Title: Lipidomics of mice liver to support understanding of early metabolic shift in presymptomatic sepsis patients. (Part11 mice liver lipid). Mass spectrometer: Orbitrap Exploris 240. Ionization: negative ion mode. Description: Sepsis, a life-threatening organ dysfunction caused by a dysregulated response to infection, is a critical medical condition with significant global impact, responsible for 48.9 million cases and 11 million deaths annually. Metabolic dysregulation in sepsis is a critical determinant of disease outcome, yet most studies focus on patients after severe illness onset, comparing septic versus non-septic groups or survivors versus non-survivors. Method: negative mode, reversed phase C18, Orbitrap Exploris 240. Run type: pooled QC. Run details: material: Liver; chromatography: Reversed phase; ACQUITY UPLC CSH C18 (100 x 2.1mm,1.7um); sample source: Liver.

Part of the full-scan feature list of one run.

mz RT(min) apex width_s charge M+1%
814.033 6.27 2.0e5 7 - -
808.036 6.28 1.4e6 8 1 70
730.246 6.28 7.0e5 6 - -
768.188 6.28 5.8e5 6 1 74
783.098 6.28 4.3e5 7 - -
227.492 6.28 3.6e5 7 - -
754.178 6.28 3.4e5 5 - -
755.175 6.29 1.3e6 7 1 60
773.069 6.29 1.2e6 7 1 67
730.095 6.29 9.5e5 5 - -
956.517 6.29 9.3e5 7 - -
962.536 6.29 5.0e5 7 - -
784.097 6.29 4.7e5 5 - -
878.521 6.29 4.5e5 5 - -
766.095 6.29 3.9e5 7 - -
767.096 6.29 3.2e5 5 - -
227.496 6.29 3.2e5 7 - -
830.094 6.30 8.9e5 7 - -
871.533 6.30 7.6e5 6 1 65
773.144 6.30 7.6e5 7 1 76
816.532 6.30 5.5e5 7 - -
814.194 6.30 4.1e5 7 - -
868.047 6.30 3.6e5 5 - -
417.071 6.30 2.7e5 7 - -
803.102 6.31 7.9e5 6 - -
849.120 6.31 5.8e5 7 1 84
748.491 6.31 5.4e5 7 1 64
806.103 6.31 4.9e5 4 - -
785.097 6.31 4.0e5 7 - -
745.118 6.31 2.7e5 6 - -
1024.505 6.32 5.3e5 7 - -
856.131 6.32 4.8e5 5 1 64
813.192 6.32 4.4e5 7 - -
655.068 6.32 4.1e5 6 - -
957.521 6.32 3.7e5 9 - -
929.133 6.32 3.7e5 5 - -
771.517 6.32 1.7e5 3 - -
853.134 6.33 5.5e5 5 1 83
1007.148 6.33 5.0e5 8 1 81
812.545 6.33 4.0e5 7 - -
1009.129 6.34 7.9e5 7 1 78
880.154 6.34 4.9e5 6 1 75
909.051 6.34 3.4e5 5 - -
656.069 6.34 3.0e5 5 - -
885.551 6.34 2.2e5 4 - -
908.054 6.34 2.2e5 4 - -
997.160 6.34 1.9e5 7 - -
225.025 6.34 1.7e5 4 - -
877.128 6.35 4.1e5 7 1 84
968.169 6.35 3.6e5 10 1 81
956.151 6.35 2.4e5 5 1 90
780.480 6.35 2.1e5 4 - -
945.019 6.35 1.8e5 7 - -
962.078 6.37 5.7e5 11 1 77
952.051 6.37 5.4e5 9 1 80
493.242 6.37 4.9e5 9 - -
967.173 6.37 3.5e5 9 - -
907.053 6.37 1.9e5 4 - -
1029.051 6.37 1.7e5 3 - -
1028.049 6.37 1.6e5 6 - -
252.996 6.37 1.5e5 6 - -
210.950 6.38 8.6e5 9 - -
256.955 6.38 8.3e5 9 - -
299.002 6.38 3.6e5 9 - -
961.071 6.38 3.4e5 7 - -
998.160 6.38 1.4e5 5 - -
221.025 6.39 5.2e5 9 - -
1083.144 6.39 2.7e5 7 1 96
228.960 6.39 1.5e5 5 - -
249.978 6.40 6.2e5 3 - -
235.926 6.40 4.4e5 3 - -
341.049 6.40 3.5e5 9 - -
239.949 6.40 2.8e5 3 - -
225.897 6.40 2.2e5 3 - -
219.845 6.40 2.2e5 8 - -
215.869 6.40 1.6e5 5 - -
207.837 6.40 1.5e5 3 - -
733.480 6.41 1.8e5 8 1 57
204.974 6.41 1.6e5 7 - -
769.148 6.42 5.2e5 5 1 56
346.018 6.42 1.8e5 7 - -
221.842 6.42 1.7e5 7 - -
981.132 6.43 1.6e5 5 - -
942.022 6.43 1.6e5 7 - -
979.132 6.44 3.5e5 5 - -
873.158 6.44 3.4e5 8 - -
813.193 6.45 1.8e5 2 - -
926.993 6.45 1.7e5 2 - -
310.931 6.45 1.5e5 7 - -
868.048 6.46 6.3e5 6 - -
871.046 6.46 3.7e5 3 - -
754.178 6.47 6.3e5 8 - -
851.122 6.47 5.7e5 8 - -
863.163 6.48 1.4e6 6 1 70
736.491 6.48 1.3e6 6 1 56
823.063 6.48 1.0e6 9 - -
842.145 6.48 4.4e5 4 - -
771.146 6.50 1.4e6 7 1 60
767.095 6.50 8.6e5 6 1 54
781.068 6.50 6.1e5 9 - -
